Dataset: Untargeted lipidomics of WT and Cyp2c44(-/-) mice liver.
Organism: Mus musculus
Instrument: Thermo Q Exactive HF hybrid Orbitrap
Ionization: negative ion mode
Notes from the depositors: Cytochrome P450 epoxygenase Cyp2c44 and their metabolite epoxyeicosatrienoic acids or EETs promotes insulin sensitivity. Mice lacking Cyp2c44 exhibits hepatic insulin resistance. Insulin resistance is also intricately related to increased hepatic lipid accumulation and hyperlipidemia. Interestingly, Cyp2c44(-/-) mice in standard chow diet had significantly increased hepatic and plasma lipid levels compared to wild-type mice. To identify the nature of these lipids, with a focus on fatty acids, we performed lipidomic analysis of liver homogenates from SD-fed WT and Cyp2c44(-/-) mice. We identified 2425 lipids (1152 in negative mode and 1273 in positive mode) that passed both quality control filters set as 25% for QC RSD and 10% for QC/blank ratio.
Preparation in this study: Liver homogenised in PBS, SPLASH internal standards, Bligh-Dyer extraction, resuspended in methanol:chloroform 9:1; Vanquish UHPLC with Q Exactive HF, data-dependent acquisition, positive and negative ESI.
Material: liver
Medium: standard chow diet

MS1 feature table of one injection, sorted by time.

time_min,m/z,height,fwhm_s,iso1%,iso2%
1.66,493.3015,3.1e5,6,-,-
1.66,549.3280,2.9e5,11,-,-
1.66,517.3008,2.4e5,27,-,-
1.68,505.2663,1.4e6,18,33,-
1.68,317.1767,1.4e6,5,-,-
1.68,211.0979,6.9e5,19,-,-
1.68,389.1982,6.6e5,5,-,-
1.68,457.2453,5.5e5,28,-,-
1.68,467.2067,4.9e5,9,-,-
1.68,417.2502,4.6e5,17,-,-
1.68,427.2344,4.3e5,33,-,-
1.68,471.2607,4.1e5,32,-,-
1.68,559.3126,3.0e5,28,-,-
1.68,215.1291,2.9e5,14,-,-
1.68,513.2706,2.8e5,32,-,-
1.68,297.1717,2.4e5,24,-,-
1.68,501.1616,2.4e5,7,-,-
1.68,305.1980,2.4e5,5,-,-
1.68,353.1983,1.9e5,25,-,-
1.70,489.2710,9.8e5,22,25,-
1.70,445.2451,8.8e5,22,-,-
1.70,563.3076,7.1e5,19,30,-
1.70,543.2631,6.8e5,6,-,-
1.70,515.2684,5.8e5,5,-,-
1.70,285.1714,4.7e5,9,-,-
1.70,545.2966,4.5e5,28,-,-
1.70,423.1440,3.7e5,14,-,-
1.70,239.1293,3.6e5,20,-,-
1.70,531.2984,3.5e5,5,-,-
1.70,255.1607,3.1e5,14,-,-
1.70,419.2659,2.6e5,20,-,-
1.70,450.1626,2.3e5,6,-,-
1.71,465.1979,5.4e5,5,-,-
1.71,547.3128,4.7e5,24,-,-
1.71,383.2088,3.6e5,28,-,-
1.71,457.2260,3.3e5,5,-,-
1.71,393.1691,3.2e5,10,-,-
1.71,287.1871,2.9e5,9,-,-
1.71,525.2502,2.7e5,10,-,-
1.71,453.1915,2.6e5,13,-,-
1.71,480.2093,2.3e5,13,-,-
1.71,463.1752,1.8e5,9,-,-
1.73,241.1450,8.2e5,7,-,-
1.73,315.1820,6.0e5,22,-,-
1.73,403.2345,5.5e5,20,-,-
1.73,313.1207,5.4e5,6,-,-
1.73,423.2031,4.2e5,19,-,-
1.73,327.1824,3.7e5,24,-,-
1.73,363.2400,3.2e5,6,-,-
1.73,492.2094,3.1e5,16,-,-
1.73,481.1865,3.0e5,10,-,-
1.73,231.9321,2.9e5,10,-,-
1.73,451.2116,2.6e5,9,-,-
1.73,365.1981,2.6e5,16,-,-
1.73,552.2688,2.5e5,14,-,-
1.73,475.2918,2.4e5,16,-,-
1.73,497.2175,2.4e5,8,-,-
1.73,511.2338,2.1e5,20,-,-
1.73,506.2251,1.9e5,14,-,-
1.73,464.1779,1.9e5,10,-,-
1.73,209.1188,1.8e5,22,-,-
1.73,508.2414,1.7e5,18,-,-
1.73,519.3169,1.7e5,14,-,-
1.73,566.2460,1.7e5,8,-,-
1.75,413.2191,1.0e6,20,22,-
1.75,331.1927,9.1e5,4,-,-
1.75,381.1334,7.4e5,5,-,-
1.75,408.1522,5.7e5,6,-,-
1.75,439.1756,4.6e5,10,-,-
1.75,466.1931,3.7e5,10,-,-
1.75,345.2292,3.1e5,7,-,-
1.75,527.2676,2.8e5,7,-,-
1.75,435.1799,2.0e5,12,-,-
1.75,422.1680,1.9e5,6,-,-
1.75,450.1996,1.8e5,19,-,-
1.77,341.1979,4.5e5,29,-,-
1.77,524.2364,2.3e5,11,-,-
1.77,221.1188,2.3e5,36,-,-
1.77,508.2044,2.2e5,9,-,-
1.77,538.2532,2.0e5,25,-,-
1.77,464.2154,2.0e5,17,-,-
1.77,536.2365,1.9e5,17,-,-
1.77,522.2204,1.8e5,18,-,-
1.77,554.2462,1.4e5,6,-,-
1.79,323.1511,5.6e5,9,-,-
1.79,253.1450,5.3e5,10,-,-
1.79,209.1551,2.8e5,6,-,-
1.81,335.1275,4.8e5,6,-,-
1.81,323.1874,2.4e5,14,-,-
1.81,498.2211,2.1e5,8,-,-
1.81,578.2861,1.8e5,25,-,-
1.81,214.9696,1.6e5,21,-,-
1.81,328.2223,1.4e5,5,-,-
1.81,502.2735,1.3e5,17,-,-
1.83,299.1874,1.4e6,6,-,-
1.83,325.2031,5.9e5,17,-,-
1.83,337.1672,2.9e5,14,-,-
1.83,455.2073,2.6e5,9,-,-
1.83,482.2251,2.4e5,12,-,-
1.83,493.3016,1.3e5,10,-,-
